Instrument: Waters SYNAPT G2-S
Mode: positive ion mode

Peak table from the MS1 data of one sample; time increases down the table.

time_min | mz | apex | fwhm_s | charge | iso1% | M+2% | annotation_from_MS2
8.83 | 585.995 | 1.8e4 | 20 | - | - | - |
8.83 | 793.473 | 9.3e3 | 12 | - | - | - |
8.83 | 542.303 | 8.3e3 | 12 | - | - | - |
8.83 | 610.020 | 7.5e3 | 15 | 3 | 98 | - |
8.83 | 537.312 | 6.3e3 | 12 | - | - | - |
8.83 | 542.637 | 3.9e3 | 12 | - | - | - |
8.83 | 544.324 | 2.9e3 | 17 | - | - | - |
8.83 | 124.965 | 2.6e3 | 92 | - | - | - |
8.89 | 705.419 | 3.8e4 | 17 | - | - | - |
8.89 | 301.141 | 3.5e4 | 20 | - | - | - |
8.89 | 507.293 | 2.7e4 | 25 | - | - | - |
8.89 | 713.405 | 2.3e4 | 17 | - | - | - |
8.89 | 683.407 | 2.1e4 | 12 | 2 | 86 | - |
8.89 | 521.968 | 1.7e4 | 17 | 3 | 80 | - |
8.89 | 757.433 | 1.5e4 | 20 | - | - | - |
8.89 | 691.393 | 1.1e4 | 12 | - | - | - |
8.89 | 527.293 | 9.1e3 | 12 | - | - | - |
8.89 | 535.325 | 3.9e3 | 17 | - | - | - |
8.95 | 617.367 | 3.6e4 | 15 | - | - | - |
8.95 | 639.379 | 3.3e4 | 15 | - | - | - |
8.95 | 595.351 | 2.3e4 | 20 | - | - | - |
8.95 | 661.393 | 2.1e4 | 12 | 2 | 70 | - |
8.95 | 647.367 | 1.5e4 | 15 | - | - | - |
8.95 | 669.380 | 1.0e4 | 12 | - | - | - |
8.95 | 573.341 | 9.0e3 | 15 | - | - | - |
8.95 | 581.328 | 4.0e3 | 32 | - | - | - |
9.03 | 485.289 | 2.4e4 | 17 | - | - | - |
9.03 | 529.314 | 6.9e3 | 12 | - | - | - |
9.03 | 508.303 | 2.6e3 | 20 | - | - | - |
9.09 | 771.484 | 4.5e4 | 17 | - | - | - |
9.09 | 727.458 | 3.6e4 | 24 | - | - | - |
9.09 | 815.512 | 2.1e4 | 24 | - | - | - |
9.09 | 683.432 | 1.1e4 | 17 | 1 | 41 | - |
9.09 | 228.232 | 3.9e3 | 12 | - | - | - |
9.17 | 551.354 | 8.7e3 | 17 | - | - | - |
9.17 | 595.380 | 5.9e3 | 12 | - | - | - |
9.17 | 313.214 | 3.8e3 | 20 | - | - | - |
9.23 | 350.265 | 3.6e3 | 20 | - | - | - |
9.36 | 297.240 | 2.2e4 | 17 | 1 | 16 | - |
9.36 | 341.266 | 8.7e3 | 17 | 1 | 23 | - |
9.36 | 228.232 | 3.4e3 | 17 | - | - | - |
9.42 | 473.343 | 3.1e4 | 15 | - | - | - |
9.42 | 311.126 | 1.9e4 | 20 | 1 | 12 | 4 |
9.42 | 429.318 | 1.6e4 | 20 | - | - | - |
9.42 | 327.100 | 8.2e3 | 20 | 1 | 14 | 13 |
9.42 | 385.292 | 6.7e3 | 15 | - | - | - |
9.42 | 343.074 | 3.0e3 | 20 | 1 | 12 | 13 |
9.42 | 443.333 | 2.9e3 | 28 | 1 | 27 | - |
9.50 | 447.270 | 4.0e3 | 13 | - | - | - |
9.56 | 144.102 | 3.4e3 | 89 | - | - | - |
9.64 | 311.256 | 6.2e4 | 17 | 1 | 17 | - |
9.64 | 355.281 | 2.0e4 | 17 | 1 | 22 | - |
9.64 | 327.229 | 5.3e3 | 21 | - | - | - |
9.64 | 399.307 | 3.9e3 | 28 | - | - | - |
9.64 | 427.302 | 3.8e3 | 21 | - | - | - |
9.64 | 371.256 | 3.1e3 | 25 | - | - | - |
9.70 | 170.096 | 7.0e3 | 243 | 1 | 22 | - |
9.70 | 337.235 | 6.4e3 | 16 | 1 | 18 | - |
9.70 | 487.359 | 4.4e3 | 32 | - | - | - |
9.70 | 425.286 | 4.2e3 | 16 | - | - | - |
9.78 | 369.261 | 4.7e3 | 20 | - | - | - |
9.83 | 282.222 | 3.5e3 | 23 | 1 | 18 | - |
9.83 | 215.125 | 2.5e3 | 247 | - | - | - |
9.89 | 325.271 | 9.9e3 | 15 | 1 | 17 | - |
9.97 | 501.375 | 3.3e3 | 25 | - | - | - |
10.03 | 369.297 | 7.0e3 | 16 | - | - | - |
10.03 | 413.322 | 2.9e3 | 16 | - | - | - |
10.11 | 173.079 | 4.1e3 | 248 | - | - | - |
10.57 | 413.265 | 1.6e4 | 16 | 1 | 23 | - |
10.57 | 429.239 | 1.4e4 | 21 | 1 | 23 | - |
10.63 | 393.296 | 4.7e3 | 16 | - | - | - |
10.71 | 217.105 | 3.7e3 | 247 | 1 | 12 | - |
10.82 | 610.182 | 6.6e3 | 15 | 1 | 57 | 48 |
10.82 | 631.111 | 4.1e3 | 15 | 1 | 60 | 45 |
11.04 | 457.270 | 2.5e3 | 24 | 1 | 18 | - |
11.09 | 317.120 | 2.7e3 | 247 | - | - | - |
12.75 | 557.093 | 1.3e4 | 16 | 1 | 48 | - |
12.75 | 536.163 | 5.0e3 | 24 | - | - | - |
13.02 | 125.082 | 2.7e3 | 243 | - | - | - |
13.14 | 124.087 | 2.1e4 | 25 | 1 | 6 | - |
13.22 | 103.956 | 7.7e3 | 180 | - | - | - |
13.22 | 102.128 | 4.9e3 | 16 | - | - | - |
13.22 | 229.141 | 4.0e3 | 251 | - | - | - |
13.22 | 105.954 | 3.9e3 | 20 | - | - | - |
13.22 | 144.982 | 3.9e3 | 188 | - | - | - |
13.22 | 247.167 | 2.7e3 | 25 | - | - | - | C12H19N6+
13.27 | 410.847 | 3.4e3 | 13 | - | - | - |
13.27 | 478.834 | 3.0e3 | 16 | - | - | - |
13.27 | 148.087 | 2.8e3 | 28 | - | - | - |
13.27 | 128.144 | 2.5e3 | 17 | - | - | - |
13.35 | 230.140 | 1.1e4 | 17 | 1 | 17 | - |
13.35 | 165.113 | 5.6e3 | 20 | - | - | - |
13.35 | 194.118 | 3.8e3 | 17 | - | - | - |
13.41 | 139.988 | 1.7e5 | 20 | - | - | - |
13.49 | 125.986 | 8.2e3 | 20 | - | - | - |
13.49 | 101.950 | 3.4e3 | 12 | - | - | - |
13.49 | 230.890 | 2.8e3 | 28 | - | - | - |
13.49 | 122.964 | 2.8e3 | 16 | - | - | - |
13.49 | 108.961 | 2.6e3 | 16 | - | - | - |
13.55 | 184.885 | 5.2e3 | 16 | - | - | - |
13.55 | 133.929 | 4.7e3 | 16 | - | - | - |
13.69 | 113.964 | 2.2e4 | 36 | - | - | - |
13.69 | 141.959 | 6.8e3 | 39 | - | - | - |
13.74 | 142.966 | 3.7e3 | 39 | - | - | - |
13.82 | 137.988 | 2.0e4 | 36 | 1 | 7 | - |
13.82 | 190.933 | 8.5e3 | 44 | - | - | - |
13.82 | 112.956 | 4.2e3 | 44 | - | - | - |
13.82 | 158.962 | 4.0e3 | 44 | - | - | - |
13.82 | 208.944 | 3.3e3 | 55 | - | - | - |
13.82 | 114.971 | 3.3e3 | 44 | - | - | - |
13.82 | 262.857 | 3.1e3 | 36 | - | - | - |
13.88 | 126.972 | 6.2e3 | 32 | - | - | - |
13.88 | 218.928 | 4.7e3 | 52 | 1 | 13 | - |
13.88 | 117.935 | 4.2e3 | 40 | - | - | - |
13.88 | 130.967 | 3.2e3 | 49 | - | - | - |
13.88 | 167.917 | 3.1e3 | 49 | - | - | - |
13.88 | 191.940 | 2.8e3 | 52 | - | - | - |
13.96 | 159.957 | 2.7e3 | 55 | - | - | - |
